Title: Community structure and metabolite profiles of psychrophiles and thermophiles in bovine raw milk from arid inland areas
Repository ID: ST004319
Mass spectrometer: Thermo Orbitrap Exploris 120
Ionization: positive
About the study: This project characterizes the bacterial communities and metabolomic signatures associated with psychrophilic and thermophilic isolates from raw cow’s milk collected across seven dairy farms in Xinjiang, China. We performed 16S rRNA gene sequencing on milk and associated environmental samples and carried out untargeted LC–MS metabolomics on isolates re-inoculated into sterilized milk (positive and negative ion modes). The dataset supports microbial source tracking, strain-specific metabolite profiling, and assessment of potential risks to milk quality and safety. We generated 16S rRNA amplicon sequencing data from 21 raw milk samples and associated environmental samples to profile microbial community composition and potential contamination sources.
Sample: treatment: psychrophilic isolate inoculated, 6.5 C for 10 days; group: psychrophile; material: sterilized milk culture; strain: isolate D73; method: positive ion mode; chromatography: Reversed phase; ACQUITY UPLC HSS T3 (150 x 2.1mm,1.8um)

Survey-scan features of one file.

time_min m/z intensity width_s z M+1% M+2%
0.48 112.5197 4.9e4 1 - - -
0.48 295.8972 4.4e4 13 - - -
0.49 167.9775 1.8e5 26 - - -
0.50 140.9823 4.3e4 21 - - -
0.51 210.9331 4.3e4 21 - - -
0.52 133.9749 1.0e5 9 - - -
0.52 158.9532 8.4e4 7 - - -
0.52 112.5197 6.1e4 1 - - -
0.52 131.9700 4.5e4 8 - - -
0.53 111.9685 2.5e5 9 - - -
0.53 114.0551 4.6e4 14 - - -
0.54 158.9712 9.1e4 1 1 20 -
0.54 271.8735 4.4e4 24 - - -
0.54 101.0118 8.2e4 3 - - -
0.56 112.5199 5.1e4 5 - - -
0.56 101.0119 7.1e4 3 - - -
0.56 255.2323 4.8e4 14 - - -
0.57 102.0131 5.2e4 7 - - -
0.58 324.2175 4.6e4 13 - - -
0.59 158.9705 7.5e4 4 - - -
0.59 142.9591 5.0e4 6 - - -
0.61 139.9825 4.4e5 24 - - -
0.61 178.1230 6.2e4 24 - - -
0.61 138.9861 4.9e4 5 - - -
0.61 226.9550 7.8e4 3 2 26 -
0.61 102.0132 4.5e4 1 - - -
0.62 126.9722 4.1e5 6 - - -
0.62 114.9644 8.2e4 9 - - -
0.62 181.9963 7.2e4 3 - - -
0.62 170.4883 1.3e5 4 - - -
0.62 125.9644 1.1e5 4 - - -
0.62 161.4830 4.9e4 2 - - -
0.63 179.9906 4.5e4 1 - - -
0.63 394.8488 1.1e5 1 - - -
0.63 262.9133 5.1e4 1 - - -
0.64 255.9386 3.3e5 1 - - -
0.64 209.9343 1.4e5 4 - - -
0.64 221.9312 1.7e5 4 - - -
0.64 340.9169 1.3e5 3 - - -
0.64 296.9657 1.2e5 2 - - -
0.64 385.8766 1.1e5 3 - - -
0.64 240.9535 1.1e5 5 - - -
0.64 215.9937 1.0e5 4 - - -
0.65 258.9374 4.5e5 3 - - -
0.65 119.0141 3.4e5 3 - - -
0.65 249.9262 2.8e5 4 - - -
0.65 148.0276 2.1e5 3 - - -
0.65 286.9586 2.1e5 2 - - -
0.65 260.0105 1.7e5 3 - - -
0.65 256.9404 1.7e5 3 - - -
0.65 355.9454 1.6e5 3 - - -
0.65 164.0672 1.5e5 2 - - -
0.65 309.9750 1.4e5 2 - - -
0.65 242.9515 1.4e5 2 - - -
0.65 413.8712 1.2e5 2 - - -
0.65 140.0559 1.2e5 3 - - -
0.65 214.0051 8.3e4 2 - - -
0.65 183.9635 7.4e4 1 - - -
0.65 218.9840 4.3e5 3 1 21 -
0.65 111.5193 4.0e5 4 - - -
0.65 219.8981 3.4e5 4 - - -
0.65 157.9888 2.9e5 3 - - -
0.65 398.9067 2.5e5 2 1 39 -
0.65 401.8537 1.8e5 3 - - -
0.65 423.9558 1.6e5 2 - - -
0.65 130.5221 1.6e5 2 - - -
0.65 414.8849 1.5e5 2 - - -
0.65 136.5089 1.5e5 3 - - -
0.65 270.9468 1.2e5 3 - - -
0.65 275.9880 1.2e5 2 - - -
0.65 400.9394 1.2e5 1 - - -
0.65 388.8965 1.1e5 2 - - -
0.65 188.9789 9.3e4 2 - - -
0.65 258.9639 8.9e4 4 - - -
0.65 418.9146 8.9e4 2 - - -
0.65 283.0267 8.4e4 3 - - -
0.65 226.9120 6.3e4 5 - - -
0.66 102.5356 4.4e5 2 - - -
0.66 299.9642 4.3e5 3 1 21 -
0.66 442.8789 4.1e5 2 1 40 -
0.66 168.0508 3.6e5 3 - - -
0.66 371.9580 2.2e5 2 1 39 -
0.66 163.9653 2.1e5 4 - - -
0.66 139.5274 2.0e5 3 - - -
0.66 100.9672 1.8e5 3 - - -
0.66 348.9422 1.7e5 3 - - -
0.66 476.8671 1.6e5 2 - - -
0.66 245.9950 1.6e5 2 - - -
0.66 416.9171 1.5e5 2 - - -
0.66 233.8887 1.4e5 3 - - -
0.66 439.9328 1.3e5 1 - - -
0.66 106.4897 1.2e5 3 - - -
0.66 134.9727 1.2e5 3 - - -
0.66 313.9514 9.0e4 2 - - -
0.66 372.8718 8.3e4 4 - - -
0.66 141.9937 7.8e4 4 - - -
0.66 220.9064 7.2e4 2 - - -
0.66 202.9711 6.6e4 2 - - -
0.66 170.0422 5.6e4 2 - - -
0.66 256.9823 5.3e4 2 - - -
0.66 328.8986 4.4e5 2 - - -
0.66 429.8487 3.6e5 3 1 37 38
0.66 330.9317 3.4e5 2 - - -
0.66 243.9601 3.3e5 3 - - -
0.66 118.0351 2.8e5 3 - - -
0.66 143.0018 2.7e5 3 - - -
0.66 302.9362 2.1e5 3 - - -
0.66 380.8973 2.1e5 3 - - -
0.66 171.0437 2.0e5 3 - - -
0.66 127.5035 2.0e5 3 - - -
0.66 261.9705 1.9e5 3 - - -
0.66 356.8948 1.8e5 3 2 67 -
0.66 588.8145 1.7e5 3 - - -
0.66 137.0070 1.7e5 3 - - -
0.66 284.9258 1.7e5 2 - - -
0.66 104.0304 1.6e5 4 - - -
0.66 387.8977 1.5e5 2 - - -
0.66 325.9525 1.5e5 2 - - -
0.66 132.4890 1.4e5 2 - - -
0.66 479.3695 1.3e5 3 - - -
0.66 286.9241 1.3e5 3 - - -
0.66 269.9097 1.3e5 2 - - -
0.66 300.9373 1.3e5 4 - - -
0.66 168.0100 1.3e5 2 - - -
0.66 471.3810 1.2e5 1 - - -
0.66 358.4169 1.2e5 2 - - -
0.66 378.8590 1.2e5 3 - - -
0.66 321.9403 1.1e5 3 - - -
0.66 360.8489 1.1e5 3 - - -
0.66 291.9280 1.1e5 3 - - -
0.66 377.9139 1.1e5 2 - - -
0.66 403.9115 1.1e5 3 - - -
0.66 238.9541 1.1e5 3 - - -
0.66 401.8752 1.0e5 3 - - -
0.66 220.9440 9.4e4 2 - - -
0.66 258.9295 9.2e4 4 - - -
0.67 147.9900 4.5e5 3 - - -
0.67 474.8337 4.3e5 2 - - -
0.67 126.9836 4.0e5 2 - - -
0.67 171.0060 3.9e5 3 - - -
0.67 124.0440 3.7e5 3 - - -
0.67 259.9374 3.6e5 3 - - -
0.67 184.0284 3.6e5 3 - - -
0.67 445.8262 2.9e5 3 - - -
0.67 115.4949 2.9e5 3 - - -
0.67 329.8856 2.7e5 3 - - -
0.67 124.5002 2.6e5 2 - - -
0.67 364.9197 2.5e5 2 - - -
0.67 170.0470 2.3e5 2 - - -
0.67 251.8992 2.3e5 2 - - -
0.67 298.0092 2.2e5 2 - - -
0.67 147.0308 2.1e5 3 - - -
0.67 130.0235 2.1e5 3 - - -
0.67 218.9110 1.9e5 3 - - -
0.67 315.9419 1.8e5 2 - - -
0.67 114.4784 1.8e5 3 - - -
0.67 327.8852 1.7e5 3 - - -
0.67 572.8372 1.6e5 2 - - -
0.67 112.0131 1.5e5 3 - - -
0.67 133.9761 1.5e5 3 - - -
0.67 366.4059 1.5e5 3 - - -
0.67 404.8733 1.4e5 2 - - -
0.67 117.9799 1.3e5 4 - - -
0.67 231.9713 1.2e5 4 - - -
0.67 116.9721 1.2e5 5 - - -
0.67 148.5149 1.1e5 2 - - -
0.67 320.9237 1.1e5 1 - - -
0.67 310.4319 1.0e5 2 - - -
0.67 220.9814 9.6e4 3 - - -
0.67 285.9074 9.2e4 2 - - -
0.67 278.9360 9.1e4 2 - - -
0.67 120.9811 9.0e4 3 - - -
0.67 128.9827 8.0e4 3 - - -
0.67 199.9710 7.9e4 1 - - -
0.67 406.9052 7.5e4 2 - - -
0.67 266.9116 7.4e4 3 - - -
0.67 331.8457 7.3e4 3 - - -
0.67 439.3739 7.3e4 2 - - -
0.67 288.8592 6.8e4 1 - - -
0.67 228.9140 6.8e4 5 - - -
0.67 230.8903 3.8e5 4 - - -
0.67 116.0021 3.2e5 3 - - -
0.67 316.9148 3.0e5 4 - - -
0.67 236.9217 2.7e5 2 - - -
0.67 296.9718 2.5e5 2 - - -
0.67 123.4837 1.9e5 2 - - -
0.67 182.9027 1.9e5 3 - - -
0.67 333.8790 1.8e5 3 - - -
0.67 387.9359 1.6e5 3 - - -
0.67 146.4998 1.6e5 3 - - -
0.67 417.8314 1.6e5 2 - - -
0.67 130.4921 1.4e5 3 - - -
0.67 414.3909 1.4e5 2 - - -
0.67 130.5259 1.3e5 3 - - -
0.67 235.9524 1.2e5 4 - - -
0.67 306.8697 1.1e5 2 - - -
0.67 155.5051 1.0e5 3 - - -
0.67 190.9653 8.0e4 3 - - -
0.67 247.0132 7.7e4 3 - - -
0.67 263.9084 7.4e4 4 - - -
